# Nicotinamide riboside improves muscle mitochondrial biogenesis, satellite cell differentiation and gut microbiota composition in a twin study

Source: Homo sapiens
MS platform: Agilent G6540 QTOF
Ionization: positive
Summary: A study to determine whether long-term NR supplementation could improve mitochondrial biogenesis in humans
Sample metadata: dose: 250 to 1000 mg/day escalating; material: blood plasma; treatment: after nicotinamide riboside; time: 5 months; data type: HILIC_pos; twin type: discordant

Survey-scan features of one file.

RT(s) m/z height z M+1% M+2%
6 251.184 5.5e2 - - -
6 251.152 4.5e2 - - -
6 230.174 6.1e2 - - -
6 453.354 3.9e2 - - -
6 211.171 3.8e2 - - -
7 181.171 5.6e2 - - -
8 675.674 6.2e2 - - -
8 294.254 5.4e2 - - -
8 123.055 4.7e2 - - -
8 398.373 4.2e2 - - -
8 196.127 4.0e2 - - -
9 659.512 5.4e2 - - -
9 133.077 5.2e2 - - -
9 167.154 4.1e2 - - -
10 227.211 6.7e2 - - -
10 167.117 4.1e2 - - -
10 267.170 3.7e2 - - -
10 155.115 5.5e2 - - -
10 210.160 5.4e2 - - -
10 454.399 4.7e2 - - -
10 542.428 3.8e2 - - -
10 133.103 3.8e2 - - -
11 214.180 7.8e2 - - -
11 171.149 7.6e2 - - -
11 197.129 4.2e2 - - -
11 147.983 5.8e2 - - -
11 156.112 5.2e2 - - -
11 169.133 4.5e2 - - -
11 630.476 3.7e2 - - -
12 396.358 5.5e2 - - -
13 229.200 8.2e2 - - -
13 242.221 8.2e2 - - -
13 210.163 5.3e2 - - -
13 300.205 5.1e2 - - -
13 466.374 3.7e2 - - -
13 514.400 3.7e2 - - -
14 364.142 5.4e2 - - -
14 170.129 4.8e2 - - -
14 406.204 4.0e2 - - -
14 352.323 4.5e2 - - -
14 318.316 4.1e2 - - -
15 178.122 5.6e2 - - -
15 124.039 5.5e2 - - -
15 145.075 5.0e2 - - -
15 156.137 4.6e2 - - -
16 213.147 5.5e2 - - -
16 392.340 5.0e2 - - -
16 224.175 4.9e2 - - -
16 429.335 4.4e2 - - -
16 586.453 3.9e2 - - -
17 111.055 6.1e2 - - -
17 59.060 4.3e2 - - -
17 203.063 8.1e2 - - -
17 142.122 7.2e2 - - -
17 708.495 4.8e2 - - -
17 230.178 4.6e2 - - -
18 334.309 7.3e2 - - -
18 152.118 5.5e2 - - -
18 126.110 5.1e2 - - -
18 184.142 4.1e2 - - -
18 393.321 3.8e2 - - -
19 199.180 6.3e2 - - -
19 746.562 5.7e2 - - -
19 200.164 5.0e2 - - -
19 226.123 4.9e2 - - -
19 252.206 4.6e2 - - -
19 323.292 4.4e2 - - -
19 214.183 6.5e2 - - -
19 256.263 6.1e2 - - -
19 181.169 5.3e2 - - -
20 210.160 8.7e2 - - -
20 185.166 5.1e2 - - -
20 498.399 4.7e2 - - -
20 133.078 4.5e2 - - -
20 392.289 3.7e2 - - -
21 429.340 4.7e2 - - -
21 223.990 4.1e2 - - -
21 365.346 5.4e2 - - -
21 290.286 4.7e2 - - -
21 356.078 4.3e2 - - -
22 382.378 4.5e2 - - -
22 410.348 4.1e2 - - -
22 422.354 3.9e2 - - -
22 243.133 7.3e2 - - -
22 255.207 5.1e2 - - -
23 337.321 5.5e2 - - -
23 258.207 4.4e2 - - -
24 227.171 1.8e3 - - -
25 694.499 2.0e3 - - -
26 419.319 1.8e3 - - -
26 529.429 1.5e3 - - -
26 55.017 1.3e3 - - -
27 385.348 1.3e3 - - -
27 368.315 2.2e3 - - -
27 453.395 2.1e3 - - -
27 391.344 2.0e3 - - -
27 607.463 2.0e3 - - -
27 334.308 1.7e3 - - -
27 211.170 1.7e3 - - -
27 301.218 1.5e3 - - -
27 333.300 1.1e3 - - -
28 634.454 2.0e3 - - -
28 520.409 1.9e3 - - -
28 223.169 1.9e3 - - -
28 505.424 1.8e3 - - -
28 600.320 1.6e3 - - -
28 193.159 1.3e3 - - -
28 319.285 1.1e3 - - -
28 628.501 2.0e3 - - -
28 601.269 1.9e3 - - -
28 293.211 1.6e3 - - -
28 465.357 1.6e3 - - -
29 688.520 2.1e3 - - -
29 311.222 2.0e3 - - -
29 59.060 1.6e3 - - -
29 331.130 1.6e3 - - -
29 214.180 1.5e3 - - -
29 428.338 1.3e3 - - -
30 752.372 2.2e3 1 58 -
30 477.285 1.7e3 - - -
30 808.400 1.2e3 - - -
30 410.200 1.0e3 - - -
30 658.326 7.4e2 - - -
30 578.283 2.2e3 - - -
30 592.321 2.2e3 - - -
30 226.159 1.6e3 - - -
30 566.290 1.6e3 - - -
30 810.411 1.4e3 - - -
30 590.313 1.0e3 - - -
30 883.440 1.0e3 - - -
30 924.446 7.7e2 - - -
31 923.013 1.7e3 - - -
31 708.344 1.5e3 - - -
31 1012.497 1.5e3 - - -
31 940.473 1.5e3 - - -
31 710.359 1.4e3 - - -
31 766.384 1.4e3 - - -
31 494.258 1.2e3 - - -
31 181.133 1.0e3 - - -
31 678.334 1.0e3 - - -
31 938.462 9.4e2 - - -
31 450.264 7.8e2 - - -
32 561.291 2.0e3 - - -
32 768.398 1.9e3 - - -
32 754.383 1.8e3 - - -
32 838.408 1.8e3 1 46 -
32 1070.537 1.7e3 - - -
32 199.131 1.2e3 - - -
32 129.102 9.6e2 - - -
32 824.409 9.3e2 - - -
32 898.462 2.2e3 1 51 -
32 884.445 2.1e3 1 43 -
32 840.423 2.1e3 - - -
32 111.117 2.1e3 - - -
32 251.129 2.0e3 - - -
32 559.275 1.6e3 - - -
32 139.123 1.6e3 - - -
32 1200.597 1.5e3 - - -
32 896.448 1.4e3 1 52 -
32 968.472 1.4e3 - - -
32 571.459 1.2e3 - - -
32 826.409 1.1e3 - - -
32 454.372 1.1e3 - - -
32 242.175 1.0e3 - - -
32 1098.534 8.1e2 - - -
32 910.449 7.7e2 - - -
32 243.135 7.5e2 - - -
32 1187.590 6.7e2 - - -
33 926.458 2.0e3 1 61 40
33 205.098 1.9e3 - - -
33 970.485 1.9e3 - - -
33 229.195 1.9e3 - - -
33 1014.507 1.9e3 1 56 -
33 230.175 1.4e3 - - -
33 489.235 1.3e3 - - -
33 212.164 1.3e3 - - -
33 148.112 1.3e3 - - -
33 1026.510 1.2e3 1 51 -
33 689.340 1.1e3 - - -
33 724.374 1.1e3 - - -
33 257.223 1.1e3 - - -
33 1100.546 1.0e3 - - -
33 114.055 1.0e3 - - -
33 861.424 9.1e2 - - -
33 1330.662 8.8e2 - - -
33 710.207 6.7e2 - - -
33 364.144 6.2e2 - - -
33 239.081 2.1e3 - - -
33 1028.524 2.1e3 1 40 -
33 712.343 2.0e3 - - -
33 1158.589 1.5e3 1 58 -
33 1056.520 1.5e3 1 63 -
33 599.251 1.3e3 - - -
33 123.098 1.2e3 - - -
33 243.288 1.2e3 - - -
33 1144.571 1.1e3 1 75 -
33 854.432 1.1e3 - - -
33 1142.562 9.9e2 - - -
33 954.466 9.6e2 - - -
33 1156.573 9.4e2 - - -
33 243.207 9.3e2 - - -
33 825.410 8.0e2 - - -
33 256.190 7.4e2 - - -
33 890.445 7.3e2 - - -
33 1272.622 7.2e2 - - -
33 942.466 7.0e2 - - -
33 1228.600 6.9e2 - - -
34 319.130 1.5e3 - - -
34 172.133 1.2e3 - - -
34 1288.653 1.1e3 1 70 -
34 986.511 1.0e3 - - -
34 178.086 9.7e2 - - -
34 984.491 8.5e2 - - -
34 956.472 8.5e2 - - -
34 1274.633 8.5e2 - - -
34 1230.611 6.5e2 - - -
34 462.321 6.3e2 - - -
34 601.473 6.2e2 - - -
35 644.162 2.1e3 - - -
35 642.153 1.7e3 - - -
35 530.282 1.7e3 - - -
35 372.348 1.2e3 - - -
35 356.193 1.1e3 - - -
35 262.252 7.3e2 - - -
35 1188.596 6.2e2 - - -
35 532.295 1.6e3 - - -
35 1116.576 9.5e2 - - -
35 972.480 8.1e2 - - -
35 926.468 6.8e2 - - -
35 572.455 5.8e2 - - -
35 1404.699 5.5e2 - - -
36 451.425 1.3e3 - - -
36 162.127 1.3e3 - - -
36 312.158 1.0e3 - - -
36 480.212 9.9e2 - - -
36 868.431 7.3e2 - - -
36 999.505 7.1e2 - - -
36 155.118 6.6e2 - - -
36 900.447 5.4e2 - - -
36 581.240 9.9e2 - - -
36 672.526 7.4e2 - - -
36 195.185 6.8e2 - - -
36 213.197 6.1e2 - - -
36 422.348 5.5e2 - - -
37 151.096 2.3e3 - - -
37 182.190 1.8e3 - - -
37 285.123 1.3e3 - - -
37 453.398 9.3e2 - - -
37 223.117 8.7e2 - - -
37 233.120 8.7e2 - - -
37 559.455 6.4e2 - - -
37 538.535 6.3e2 - - -
38 647.236 2.2e3 1 46 -
38 434.208 9.5e2 - - -
38 529.211 8.0e2 - - -
38 168.121 7.5e2 - - -
38 707.489 7.4e2 - - -
38 316.320 7.4e2 - - -
38 125.090 6.4e2 - - -
38 337.324 6.0e2 - - -
38 156.102 1.8e3 - - -
38 649.251 1.3e3 - - -
38 282.279 9.5e2 - - -
38 337.141 9.1e2 - - -
38 109.077 7.7e2 - - -
38 565.568 6.6e2 - - -
38 122.054 5.9e2 - - -
38 319.286 4.5e2 - - -
38 410.349 4.2e2 - - -
39 311.314 1.6e3 - - -
39 226.217 1.2e3 - - -
39 178.159 1.1e3 - - -
39 1129.564 6.4e2 - - -
39 880.706 1.3e3 - - -
40 1582.164 2.2e3 - - -
40 184.169 1.0e3 - - -
41 182.078 8.4e2 - - -
41 166.063 1.2e3 - - -
43 692.554 2.1e3 - - -
43 422.326 2.0e3 - - -
43 123.055 1.6e3 - - -
43 690.540 1.6e3 1 40 -
43 1486.091 1.5e3 - - -
43 386.325 1.5e3 - - -
43 239.149 1.3e3 - - -
43 520.334 1.9e3 - - -
43 850.590 7.2e2 - - -
43 256.176 7.2e2 - - -
43 1499.107 7.1e2 - - -
44 316.212 1.9e3 - - -
44 1482.092 1.7e3 1 84 99
44 738.542 1.7e3 - - -
44 816.604 1.5e3 1 44 -
44 826.595 1.4e3 1 52 -
44 377.327 1.3e3 - - -
44 852.608 7.3e2 - - -
44 89.060 7.2e2 - - -
44 1585.145 4.5e2 - - -
44 802.592 2.1e3 1 56 -
44 583.256 1.3e3 - - -
44 599.392 9.2e2 - - -
44 206.139 7.0e2 - - -
44 354.267 5.5e2 - - -
45 1525.115 1.7e3 - - -
45 172.133 1.6e3 - - -
45 729.556 9.5e2 - - -
45 182.154 9.2e2 - - -
45 848.647 8.1e2 1 50 -
45 385.305 6.6e2 - - -
46 139.123 1.8e3 - - -
46 123.116 1.7e3 - - -
46 226.159 1.4e3 - - -
46 702.539 1.3e3 - - -
46 170.153 1.2e3 - - -
46 1498.089 1.0e3 - - -
46 122.054 8.8e2 - - -
46 824.647 6.8e2 - - -
46 148.112 6.4e2 - - -
46 157.136 6.0e2 - - -
46 195.185 5.3e2 - - -
46 192.138 1.7e3 - - -
46 412.306 1.5e3 - - -
46 738.507 1.5e3 - - -
46 820.526 1.1e3 1 59 -
46 824.558 1.0e3 1 71 -
46 844.527 8.4e2 - - -
46 196.169 7.2e2 - - -
46 846.538 6.3e2 - - -
46 351.327 5.7e2 - - -
46 283.182 5.3e2 - - -
47 430.333 9.0e2 - - -
47 150.128 7.7e2 - - -
47 200.165 6.5e2 - - -
47 516.416 5.9e2 - - -
47 131.162 5.3e2 - - -
47 319.283 4.6e2 - - -
47 139.050 1.0e3 - - -
47 230.174 6.8e2 - - -
47 391.342 6.7e2 - - -
47 213.196 6.4e2 - - -
47 829.558 6.3e2 - - -
47 533.442 5.6e2 - - -
47 171.149 5.4e2 - - -
47 665.246 4.9e2 - - -
47 874.666 3.7e2 - - -
48 537.536 1.2e3 - - -
48 364.249 9.1e2 - - -
48 282.279 8.2e2 - - -
48 262.253 5.7e2 - - -
48 688.521 5.4e2 - - -
48 585.476 5.4e2 - - -
48 848.549 4.2e2 - - -
49 332.263 1.7e3 - - -
49 203.064 8.3e2 - - -
49 109.076 7.7e2 - - -
49 541.452 7.5e2 - - -
49 312.159 6.4e2 - - -
49 186.185 5.1e2 - - -
49 257.176 1.7e3 - - -
49 244.191 1.6e3 1 29 -
49 105.954 1.4e3 - - -
49 340.352 7.3e2 - - -
49 845.529 5.1e2 - - -
50 386.292 1.0e3 - - -
50 128.071 9.5e2 - - -
50 557.445 6.1e2 - - -
50 601.471 5.1e2 - - -
50 836.543 4.7e2 - - -
50 169.133 4.6e2 - - -
50 659.513 4.3e2 - - -
50 372.346 3.9e2 - - -
50 288.290 2.0e3 - - -
50 682.365 1.8e3 1 39 -
50 86.060 1.5e3 - - -
50 584.263 1.2e3 - - -
50 532.440 1.2e3 - - -
50 226.181 1.0e3 - - -
50 716.351 7.8e2 - - -
50 146.060 7.8e2 - - -
50 58.064 6.4e2 - - -
50 262.128 4.1e2 - - -
51 143.118 1.0e3 - - -
51 141.102 5.6e2 - - -
51 470.387 5.5e2 - - -
51 710.207 5.4e2 - - -
52 634.258 1.3e3 - - -
52 199.130 8.5e2 - - -
52 399.357 8.1e2 - - -
52 319.128 7.2e2 - - -
52 384.347 1.6e3 - - -
52 483.409 1.6e3 - - -
52 212.145 1.5e3 - - -
52 1358.831 1.4e3 1 104 79
52 400.347 1.3e3 - - -
52 466.351 8.5e2 - - -
52 334.307 6.2e2 - - -
52 1384.842 6.1e2 - - -
52 142.097 6.0e2 - - -
52 89.060 4.7e2 - - -
52 1386.858 4.5e2 - - -
